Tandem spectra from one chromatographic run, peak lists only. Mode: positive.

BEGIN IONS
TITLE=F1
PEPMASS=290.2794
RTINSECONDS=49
56.051 8
57.072 6
58.067 4
71.087 4
74.062 10
85.105 4
88.079 26
118.091 8
122.084 8
228.244 13
242.258 100
272.279 4
290.282 30
END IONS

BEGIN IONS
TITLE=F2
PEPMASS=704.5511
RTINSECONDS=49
184.080 100
704.550 51
END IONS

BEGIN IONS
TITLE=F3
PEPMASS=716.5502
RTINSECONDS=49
184.080 97
575.525 28
704.554 100
716.553 11
END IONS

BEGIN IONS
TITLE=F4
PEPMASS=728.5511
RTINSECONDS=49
184.080 100
718.567 89
728.555 53
END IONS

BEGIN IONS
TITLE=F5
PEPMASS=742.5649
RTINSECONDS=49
86.097 4
162.963 5
184.078 100
601.540 56
669.482 4
683.419 13
728.551 81
730.567 4
732.581 5
742.566 60
END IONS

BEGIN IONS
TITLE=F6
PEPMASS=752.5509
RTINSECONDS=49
86.098 2
146.985 1
184.080 25
547.493 1
569.482 4
601.540 1
611.522 2
693.471 13
742.581 2
752.548 100
END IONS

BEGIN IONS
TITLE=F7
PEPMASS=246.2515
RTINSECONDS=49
41.040 1
42.037 1
43.059 6
44.050 1
45.034 1
55.057 3
57.072 16
58.998 3
61.010 1
67.055 1
68.054 1
69.072 6
70.067 41
71.085 4
74.008 1
81.071 4
83.089 3
86.992 3
88.079 40
95.088 3
102.097 8
105.005 3
106.090 28
142.167 3
184.213 3
202.224 9
228.246 22
246.253 100
END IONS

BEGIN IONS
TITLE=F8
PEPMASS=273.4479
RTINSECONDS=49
40.052 15
43.055 15
47.999 13
50.899 15
53.039 13
55.062 13
57.070 15
70.072 15
71.090 15
76.022 15
83.030 15
88.082 15
97.061 15
102.094 30
104.073 15
106.088 15
142.156 15
175.101 13
182.998 13
201.868 15
202.222 30
210.183 15
217.834 15
228.240 61
246.255 100
249.077 15
254.035 15
256.264 30
END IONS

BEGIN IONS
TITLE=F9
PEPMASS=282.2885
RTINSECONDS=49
55.059 20
56.049 80
57.074 20
67.059 40
69.073 60
71.087 40
79.055 20
81.074 40
82.065 40
85.096 20
87.046 20
93.070 60
95.094 20
96.082 20
97.102 40
135.122 20
152.037 20
177.810 20
180.048 17
180.949 17
181.956 17
223.975 20
252.279 60
256.234 20
264.271 60
273.280 20
274.277 40
282.290 100
END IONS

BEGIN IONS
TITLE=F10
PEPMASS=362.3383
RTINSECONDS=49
52.025 7
52.934 7
67.056 7
68.076 7
70.067 16
71.065 8
73.027 7
132.105 8
146.124 8
186.199 8
238.267 8
256.266 8
257.140 7
260.019 7
261.917 7
264.281 8
268.957 8
269.894 7
270.035 7
270.289 7
271.272 7
274.273 8
276.159 8
282.061 16
282.191 8
299.236 8
300.302 100
344.337 8
END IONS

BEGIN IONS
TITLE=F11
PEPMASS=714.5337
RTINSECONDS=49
86.101 5
184.076 59
337.288 5
549.508 33
573.517 100
655.494 5
690.535 19
END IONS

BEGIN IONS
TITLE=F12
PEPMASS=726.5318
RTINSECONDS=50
146.983 3
184.078 67
543.456 7
577.533 6
667.465 13
718.567 100
726.534 76
END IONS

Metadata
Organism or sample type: Homo sapiens
Acquired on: ABI Sciex 6600 TripleTOF
Preparation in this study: Cells extracted with acetonitrile:methanol:water 2:2:1 with labeled internal standards, homogenized, sonicated, dried, reconstituted in 50% acetonitrile; HILIC (BEH Amide) UPLC with TripleTOF 6600 IDA, positive mode.
Genotype: YEATS8 knockdown
Strain: MCF-7
Material: breast cancer cells
This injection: chromatography: Reversed phase; ACQUITY UPLC BEH Amide (100 x 2.1mm,1.7um)
Dataset: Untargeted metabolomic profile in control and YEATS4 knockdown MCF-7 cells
